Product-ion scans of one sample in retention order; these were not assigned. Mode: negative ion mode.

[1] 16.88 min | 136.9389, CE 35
50.0084 6
67.0289 6
78.9578 83
93.0333 9
109.0394 8
136.9390 999

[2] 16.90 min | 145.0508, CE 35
65.0131 96
77.0132 145
78.9836 76
100.9246 242
118.0398 999
145.0511 474

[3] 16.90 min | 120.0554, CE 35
54.9930 13
65.0133 28
78.0341 13
79.0288 43
82.9191 15
93.0335 21
94.9917 38
105.0319 21
120.0555 999

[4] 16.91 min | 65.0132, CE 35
64.0055 21
64.9690 13
65.0133 999

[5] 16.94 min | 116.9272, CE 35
59.0126 6
73.0282 28
76.9900 6
90.0085 26
99.9245 195
116.9273 999

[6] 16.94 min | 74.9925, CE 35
74.9925 999

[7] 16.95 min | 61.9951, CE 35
61.9871 999
61.9952 364

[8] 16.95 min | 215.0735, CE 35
65.9570 114
66.9648 211
142.9965 36
143.9997 53
144.0081 35
147.0998 95
148.9609 206
149.1155 132
174.9402 53
215.0735 999

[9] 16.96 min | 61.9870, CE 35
60.9919 7
61.9871 999
61.9952 378

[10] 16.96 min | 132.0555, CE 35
50.0023 57
58.0286 51
64.0180 69
65.0132 107
67.0289 687
74.9925 275
81.0446 183
91.0289 999
105.0446 312
132.0556 804

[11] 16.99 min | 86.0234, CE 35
51.3805 78
52.3763 72
56.1169 77
66.2577 87
69.0751 73
69.0916 81
72.1117 74
78.8567 103
86.0234 999

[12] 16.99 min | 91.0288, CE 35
50.0024 221
50.9657 38
65.0132 40
74.9895 565
91.0289 999

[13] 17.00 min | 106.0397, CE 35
59.9953 9
64.0180 109
65.0132 169
69.9439 5
79.0289 11
106.0398 999

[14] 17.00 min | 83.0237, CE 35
65.0133 12
83.0238 999

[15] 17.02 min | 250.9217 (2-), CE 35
210.9077 336
215.9373 600
224.9425 891
225.4427 369
232.9521 382
237.9190 405
237.9322 722
268.9087 435
268.9645 372
276.9420 999

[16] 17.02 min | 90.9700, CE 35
50.0024 28
70.0578 8
74.9895 88
90.9700 999

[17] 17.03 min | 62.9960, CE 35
60.9919 6
62.9961 999

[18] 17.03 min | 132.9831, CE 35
65.0133 15
74.9925 83
91.0289 13
92.0322 5
93.0001 24
106.0398 13
132.9832 999

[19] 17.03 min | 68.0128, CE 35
50.0024 372
65.9973 30
68.0129 999

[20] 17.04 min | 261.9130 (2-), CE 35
74.9926 293
222.9424 198
236.4337 226
244.9394 289
257.9286 999
258.4295 592
261.9144 511
270.9182 483
271.4186 267
428.8849 192

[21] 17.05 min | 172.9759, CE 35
74.9926 494
90.9701 146
91.0289 50
119.0239 37
132.0556 90
132.9832 999
146.0351 64
154.9465 108
154.9585 110
172.9760 873

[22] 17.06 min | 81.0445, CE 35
64.0180 56
65.0133 188
66.8852 10
81.0445 999

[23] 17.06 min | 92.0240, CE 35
50.0024 72
65.0133 999
92.0241 650

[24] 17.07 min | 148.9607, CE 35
74.9926 560
106.0398 18
148.9609 999

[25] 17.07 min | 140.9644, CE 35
63.9612 42
74.9925 999

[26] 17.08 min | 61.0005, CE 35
60.9918 999

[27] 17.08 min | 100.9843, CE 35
56.9946 800
57.0333 182
58.0286 605
60.9919 237
74.9925 999

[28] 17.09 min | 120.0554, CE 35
61.9871 33
65.0132 25
75.1003 21
76.0023 19
79.0288 40
93.0331 21
93.0446 19
94.9917 65
105.0321 21
120.0555 999

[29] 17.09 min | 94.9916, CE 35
76.9688 999
94.9917 178

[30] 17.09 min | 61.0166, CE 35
60.9918 999

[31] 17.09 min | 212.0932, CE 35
63.9612 492
64.9690 999
92.0493 299
93.0333 39
134.0270 31
136.0427 247
141.0005 401
146.0965 377
148.1122 609
156.0115 195

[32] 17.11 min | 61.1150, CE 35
60.9919 999

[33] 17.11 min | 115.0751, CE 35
59.0126 51
71.0125 108
71.0490 145
73.0395 160
74.9925 534
97.9301 99
115.0752 999

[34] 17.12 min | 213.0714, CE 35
63.9612 475
64.9690 999
92.0493 149
93.0526 157
136.0426 129
141.0005 155
142.0041 210
147.0998 376
149.1154 610
157.0152 102

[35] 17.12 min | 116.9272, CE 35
57.0331 6
59.0126 8
73.0282 37
76.9901 10
90.0085 51
99.0073 6
99.9245 175
116.9273 999

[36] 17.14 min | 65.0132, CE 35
64.0054 26
64.9690 7
65.0133 999

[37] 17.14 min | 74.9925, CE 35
74.9925 999

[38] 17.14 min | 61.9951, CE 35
60.9919 5
61.9871 999
61.9952 375

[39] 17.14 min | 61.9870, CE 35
60.9919 6
61.9871 999
61.9952 379

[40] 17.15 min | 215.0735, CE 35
65.9570 109
66.9649 210
138.0385 34
143.9996 50
147.0999 76
148.9609 212
149.1155 129
174.9404 61
192.9510 41
215.0736 999

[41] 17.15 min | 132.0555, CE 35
64.0180 112
65.0132 121
67.0289 616
74.9926 274
77.0133 62
81.0445 200
91.0289 999
92.9999 55
105.0446 294
132.0556 876

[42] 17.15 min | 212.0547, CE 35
63.9612 478
64.9690 999
92.0493 275
93.0332 33
134.0269 32
136.0427 241
141.0005 443
146.0965 364
148.1122 608
156.0115 203

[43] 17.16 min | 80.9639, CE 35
64.0180 33
65.0133 98
80.9639 999

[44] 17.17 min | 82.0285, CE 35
62.0498 14
64.0180 68
65.9973 94
66.0086 54
82.0286 999

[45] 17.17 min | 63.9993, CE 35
63.7832 10
63.9611 36
63.9913 999
63.9994 398

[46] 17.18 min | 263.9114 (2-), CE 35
202.9472 309
215.9370 437
224.9424 999
225.4424 293
237.9322 777
238.4324 272
250.9086 505
250.9236 491
259.9265 317
263.9116 275

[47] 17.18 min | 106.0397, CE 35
59.9953 6
64.0180 99
65.0133 152
79.0288 9
106.0398 999

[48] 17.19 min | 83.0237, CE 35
65.0132 9
65.9972 6
74.9092 5
83.0238 999

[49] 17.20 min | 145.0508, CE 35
63.9039 40
64.0180 55
64.9883 48
77.0132 141
94.0151 44
100.9247 104
101.0595 65
118.0398 999
143.0808 47
145.0508 449

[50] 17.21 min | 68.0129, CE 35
50.0024 357
65.9973 24
68.0129 999

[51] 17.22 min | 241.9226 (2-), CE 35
74.9925 878
112.9307 117
202.9536 212
215.9433 338
228.9334 999
229.4336 367
241.9228 798
250.9398 144
422.7192 124
428.5380 121

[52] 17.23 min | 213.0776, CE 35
63.9612 97
64.9690 202
92.0494 32
93.0527 38
136.0428 24
141.0006 33
142.0041 49
147.0999 74
149.1156 116
213.0780 999

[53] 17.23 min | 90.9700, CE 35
50.0024 27
59.0054 7
59.9659 10
64.0181 13
64.0217 8
64.0556 8
70.0043 7
74.9895 91
90.9701 999

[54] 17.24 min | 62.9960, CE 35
62.9961 999

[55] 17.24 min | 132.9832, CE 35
65.0132 13
74.9925 93
91.0289 9
93.0000 26
106.0399 7
132.9832 999

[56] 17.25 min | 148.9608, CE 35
74.9925 596
148.9608 999

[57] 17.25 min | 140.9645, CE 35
63.9612 48
74.9925 999

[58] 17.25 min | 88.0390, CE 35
52.0042 120
69.0725 115
88.0392 999

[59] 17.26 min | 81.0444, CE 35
64.0180 56
65.0132 209
78.9935 10
81.0445 999

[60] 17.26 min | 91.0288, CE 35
50.0024 226
58.9602 58
59.9660 71
73.0831 57
74.9895 790
79.0714 53
91.0289 999

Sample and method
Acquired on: Q Exactive
Study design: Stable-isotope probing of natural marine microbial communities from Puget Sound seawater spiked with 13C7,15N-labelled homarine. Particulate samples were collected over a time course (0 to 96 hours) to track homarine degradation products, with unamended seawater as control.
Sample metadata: run type: pooled QC; method: HILIC negative mode DDA; chromatography: HILIC; SeQuant ZIC- pHILIC (150 x 2.1mm,5um); material: Marine particulate matter
Project: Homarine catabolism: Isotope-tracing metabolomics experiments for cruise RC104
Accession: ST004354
